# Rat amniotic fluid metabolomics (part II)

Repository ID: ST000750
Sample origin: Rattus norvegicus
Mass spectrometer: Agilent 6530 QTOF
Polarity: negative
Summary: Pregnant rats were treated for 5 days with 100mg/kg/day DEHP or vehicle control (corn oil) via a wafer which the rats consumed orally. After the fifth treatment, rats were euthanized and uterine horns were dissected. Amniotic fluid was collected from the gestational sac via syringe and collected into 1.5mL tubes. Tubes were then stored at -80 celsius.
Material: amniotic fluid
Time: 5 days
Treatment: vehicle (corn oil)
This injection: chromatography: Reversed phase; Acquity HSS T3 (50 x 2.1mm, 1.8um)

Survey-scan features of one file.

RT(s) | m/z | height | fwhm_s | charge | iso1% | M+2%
1700 | 285.876 | 1.2e3 | 5 | - | - | -
1701 | 173.927 | 2.6e3 | 32 | - | - | -
1702 | 190.903 | 9.7e2 | 11 | - | - | -
1703 | 372.898 | 9.9e2 | 6 | - | - | -
1705 | 219.836 | 1.1e3 | 12 | - | - | -
1706 | 955.976 | 3.7e3 | 5 | - | - | -
1706 | 102.933 | 3.6e3 | 4 | - | - | -
1707 | 414.888 | 1.1e3 | 43 | - | - | -
1707 | 201.885 | 2.2e3 | 5 | - | - | -
1708 | 102.938 | 4.4e3 | 21 | - | - | -
1710 | 473.283 | 1.2e3 | 29 | - | - | -
1710 | 207.920 | 1.1e3 | 9 | - | - | -
1714 | 232.915 | 1.3e3 | 5 | - | - | -
1715 | 440.891 | 1.0e3 | 5 | - | - | -
1715 | 190.902 | 1.0e3 | 10 | - | - | -
1716 | 130.878 | 1.1e3 | 43 | - | - | -
1716 | 197.810 | 9.7e2 | 6 | - | - | -
1719 | 245.892 | 9.8e2 | 13 | - | - | -
1719 | 271.836 | 9.8e2 | 23 | - | - | -
1720 | 138.894 | 1.3e3 | 22 | - | - | -
1720 | 285.879 | 1.2e3 | 21 | - | - | -
1720 | 197.807 | 9.8e2 | 3 | - | - | -
1723 | 102.933 | 4.0e3 | 3 | - | - | -
1723 | 102.952 | 2.9e3 | 3 | - | - | -
1723 | 171.138 | 1.2e3 | 76 | - | - | -
1725 | 201.883 | 2.1e3 | 4 | - | - | -
1726 | 287.834 | 1.5e3 | 7 | - | - | -
1727 | 189.916 | 1.1e3 | 18 | - | - | -
1727 | 269.840 | 1.0e3 | 28 | - | - | -
1729 | 174.874 | 1.0e3 | 6 | - | - | -
1730 | 232.913 | 1.5e3 | 30 | - | - | -
1730 | 138.895 | 1.1e3 | 13 | - | - | -
1732 | 190.905 | 1.1e3 | 13 | - | - | -
1732 | 222.841 | 1.1e3 | 15 | - | - | -
1736 | 372.900 | 1.2e3 | 82 | - | - | -
1736 | 160.844 | 1.2e3 | 5 | - | - | -
1736 | 352.918 | 1.1e3 | 43 | - | - | -
1736 | 248.965 | 1.5e3 | 50 | - | - | -
1737 | 271.837 | 1.0e3 | 37 | - | - | -
1738 | 245.892 | 1.0e3 | 37 | - | - | -
1739 | 164.838 | 1.3e3 | 94 | - | - | -
1741 | 159.947 | 9.9e2 | 55 | - | - | -
1741 | 184.907 | 9.9e2 | 3 | - | - | -
1742 | 287.835 | 1.3e3 | 16 | - | - | -
1743 | 378.918 | 1.2e3 | 37 | - | - | -
1744 | 246.889 | 1.0e3 | 37 | - | - | -
1745 | 285.877 | 1.2e3 | 37 | - | - | -
1746 | 184.911 | 1.0e3 | 4 | - | - | -
1746 | 222.843 | 1.0e3 | 11 | - | - | -
1748 | 102.938 | 3.8e3 | 18 | - | - | -
1748 | 246.887 | 9.7e2 | 7 | - | - | -
1748 | 232.913 | 1.7e3 | 18 | - | - | -
1749 | 180.973 | 9.9e2 | 66 | - | - | -
1751 | 231.870 | 1.3e3 | 45 | - | - | -
1752 | 346.900 | 1.1e3 | 110 | - | - | -
1752 | 782.587 | 1.5e3 | 10 | - | - | -
1752 | 695.640 | 1.4e3 | 8 | - | - | -
1753 | 684.608 | 3.9e3 | 9 | 1 | 43 | -
1753 | 248.966 | 1.7e3 | 16 | - | - | -
1754 | 694.637 | 2.7e3 | 9 | - | - | -
1755 | 686.605 | 1.6e3 | 10 | - | - | -
1756 | 352.918 | 1.1e3 | 58 | - | - | -
1757 | 260.901 | 1.3e3 | 30 | - | - | -
1757 | 285.877 | 1.3e3 | 28 | - | - | -
1758 | 231.870 | 1.6e3 | 28 | - | - | -
1758 | 159.945 | 1.0e3 | 20 | - | - | -
1758 | 300.902 | 9.9e2 | 22 | - | - | -
1760 | 285.881 | 1.1e3 | 7 | - | - | -
1761 | 138.893 | 1.3e3 | 8 | - | - | -
1761 | 269.839 | 1.1e3 | 34 | - | - | -
1763 | 189.914 | 9.9e2 | 3 | - | - | -
1763 | 190.905 | 1.1e3 | 10 | - | - | -
1764 | 246.889 | 1.0e3 | 13 | - | - | -
1764 | 158.894 | 1.0e3 | 20 | - | - | -
1765 | 232.915 | 1.4e3 | 14 | - | - | -
1766 | 278.906 | 1.0e3 | 14 | - | - | -
1767 | 199.851 | 1.6e3 | 59 | - | - | -
1767 | 259.869 | 1.2e3 | 4 | - | - | -
1768 | 102.933 | 3.5e3 | 17 | - | - | -
1769 | 232.914 | 1.4e3 | 12 | - | - | -
1770 | 259.871 | 1.2e3 | 33 | - | - | -
1770 | 164.838 | 1.0e3 | 23 | - | - | -
1770 | 215.921 | 1.0e3 | 7 | - | - | -
1772 | 162.931 | 9.7e2 | 31 | - | - | -
1775 | 378.916 | 1.3e3 | 30 | - | - | -
1775 | 260.903 | 1.2e3 | 6 | - | - | -
1775 | 190.903 | 1.0e3 | 5 | - | - | -
1777 | 259.870 | 1.1e3 | 12 | - | - | -
1779 | 102.933 | 3.5e3 | 5 | - | - | -
1779 | 102.939 | 3.5e3 | 5 | - | - | -
1780 | 249.843 | 1.3e3 | 42 | - | - | -
1782 | 158.892 | 1.1e3 | 18 | - | - | -
1782 | 298.862 | 1.0e3 | 9 | - | - | -
1782 | 246.888 | 9.9e2 | 6 | - | - | -
1783 | 231.871 | 1.1e3 | 5 | - | - | -
1785 | 199.852 | 1.5e3 | 13 | - | - | -
1790 | 346.899 | 1.0e3 | 11 | - | - | -
1793 | 173.956 | 1.1e3 | 4 | - | - | -
